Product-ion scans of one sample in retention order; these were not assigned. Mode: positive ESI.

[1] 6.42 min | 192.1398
119.0470=64
132.1113=100
133.0797=73
139.9789=59
148.9656=60
149.9500=21
151.9751=41
159.1185=69
166.1183=44
167.9650=67
172.9914=47
174.9556=48
177.8497=7

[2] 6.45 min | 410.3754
95.0877=43
153.0947=38
205.0133=40
250.9508=42
279.0666=46
298.3019=50
308.8950=46
312.3184=43
371.1882=59
376.3188=78
376.3580=39
377.3292=84
392.2907=58
410.3743=100

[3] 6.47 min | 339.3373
144.9931=42
160.0123=54
224.1010=32
234.1521=34
258.1446=34
269.1849=38
297.0667=39
297.2895=41
297.3443=45
299.1813=38
301.1442=45
316.6866=42
318.2275=34
339.3382=100

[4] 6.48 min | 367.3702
111.1213=84
124.1142=100
165.1278=78
171.1863=69
172.1009=94
212.1946=72
254.1100=91
263.1228=68
277.2095=66
281.0527=72
290.2595=75
294.2907=78
347.2148=82
367.3705=87

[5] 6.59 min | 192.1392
107.9293=36
119.0486=79
149.0719=34
151.9770=27
152.9467=30
158.9098=4
166.1305=35
167.9832=33
168.9794=41
174.9470=46
176.0823=43
188.0181=34
192.1413=100

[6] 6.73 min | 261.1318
113.0643=36
133.1026=36
144.9886=36
148.0860=42
183.0871=38
203.0369=33
219.0908=42
224.1102=23
250.0855=7
259.1105=25
261.1305=100

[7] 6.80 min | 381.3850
101.9503=44
117.0673=47
131.1122=59
176.9941=35
195.1319=39
196.1720=40
246.1052=55
280.2735=35
307.2304=41
320.2917=36
343.2256=36
360.2309=36
363.3318=43
381.3845=100

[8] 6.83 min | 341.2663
80.9453=26
112.0772=34
154.0608=32
187.1122=25
224.0747=31
231.1232=33
257.0889=31
265.1578=68
297.2936=30
313.0969=27
319.0232=23
323.2916=31
339.3425=39
341.2690=100

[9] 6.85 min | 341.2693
150.1011=11
160.0881=14
164.9315=12
185.2160=14
227.1147=15
266.1702=12
282.3180=12
292.2587=13
300.9384=12
319.9898=12
323.3095=12
326.0106=22
339.3356=13
341.2675=100

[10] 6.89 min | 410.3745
121.1058=48
126.0241=49
154.0406=50
236.1948=49
276.9248=58
299.2122=50
306.3177=48
320.1633=47
321.3240=54
341.2758=44
346.3261=48
358.0790=57
392.1209=57
410.3774=100

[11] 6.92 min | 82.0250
79.0190=100
80.0318=61

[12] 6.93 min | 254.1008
95.0139=35
172.0958=100
173.1050=33
176.1141=24
195.0788=24
210.0048=23
210.2267=27
223.7497=26
225.2033=30
234.0119=36
239.1217=32
239.1493=26
252.1959=41
254.1015=41

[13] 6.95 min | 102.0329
79.0141=27
86.0607=19
88.0212=100
97.0271=47
100.0315=47

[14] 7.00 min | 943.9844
164.9301=40
218.9184=49
224.0758=37
225.0799=35
252.9624=37
302.1857=36
340.9543=39
365.2759=42
404.3261=34
490.7853=38
575.9463=53
683.1398=34
801.8839=38
943.9972=100

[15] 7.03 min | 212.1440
169.9500=14
177.0254=12
181.1307=27
193.1341=17
212.1419=100

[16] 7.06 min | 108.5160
81.0758=100
98.5147=58

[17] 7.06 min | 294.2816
114.0918=14
143.0473=79
181.0934=47
196.2079=32
211.2283=67
214.9111=32
233.0489=68
237.0082=58
237.1674=39
250.1197=30
254.1353=32
265.2523=41
292.2681=40
294.2826=100

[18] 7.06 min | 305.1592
90.9934=100
157.9341=6
161.0047=65
188.1030=47
193.0957=53
202.8835=48
210.8586=45
215.1443=38
219.1786=49
221.0961=52
262.9260=34
263.0647=17
280.2965=75
300.9480=53

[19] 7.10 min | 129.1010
82.0670=34
116.1568=27
129.1049=100

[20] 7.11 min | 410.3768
90.9763=41
152.9322=33
162.1356=42
199.1851=35
224.0206=41
242.2092=35
264.2333=32
304.2994=43
316.2019=38
338.3292=40
365.3596=50
376.3152=68
395.3479=35
410.3763=100

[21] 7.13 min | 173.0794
114.0877=57
126.9634=53
132.0061=59
173.0791=100

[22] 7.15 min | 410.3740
80.9469=31
107.0821=29
184.1644=31
242.1750=41
243.1196=28
250.1761=30
293.8745=32
313.1405=30
331.3006=26
345.1984=32
358.3225=29
368.3698=29
376.3167=28
410.3741=100

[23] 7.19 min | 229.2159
89.0573=63
95.0812=49
103.0729=72
118.0840=61
121.0515=77
121.0975=49
148.0849=49
158.0806=100
184.1148=59
207.0552=51
207.1324=37
209.1891=54
211.1028=45
229.2141=62

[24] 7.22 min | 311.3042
107.9678=28
108.0898=35
111.1120=44
127.0855=49
149.0661=33
193.1743=38
194.1731=29
197.2298=41
242.8358=30
286.1125=35
294.2678=33
295.2030=29
309.2982=36
311.3004=100

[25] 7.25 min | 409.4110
107.9635=54
125.0338=42
125.0938=50
153.0610=40
170.1507=38
191.1427=51
206.1512=40
245.2237=44
303.3018=60
362.1765=44
369.3591=40
376.3112=94
392.3564=50
409.4129=100

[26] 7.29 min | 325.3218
95.0815=23
135.1120=25
197.1721=47
210.1484=29
239.2349=25
241.2317=32
253.2225=35
259.0997=30
265.2386=28
282.1761=36
305.2495=27
308.2825=29
323.3034=33
325.3191=100

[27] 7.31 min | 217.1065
133.9367=46
157.0712=21
159.0935=39
198.1123=37
217.1076=100

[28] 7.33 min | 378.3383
185.8913=10
197.0682=9
240.2657=8
240.9287=12
258.1165=10
265.8862=15
296.9147=14
324.6997=9
332.2848=10
337.3269=13
346.1994=9
362.3386=9
369.1556=12
378.3393=100

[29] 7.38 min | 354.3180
97.0999=19
99.0609=16
117.0716=15
131.0912=12
203.1834=13
264.2715=13
295.2354=13
310.3132=13
313.2914=18
331.3005=100
331.3615=14
332.3048=15
338.3451=21
354.3196=46

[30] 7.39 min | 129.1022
111.0393=12
129.1018=100

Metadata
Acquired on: maXis
Method: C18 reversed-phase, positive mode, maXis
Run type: blank
Study: Skin of the Hadza - C18-LC-MS/MS Positive Polarity
Tags: food, honey, plants, environment
Repository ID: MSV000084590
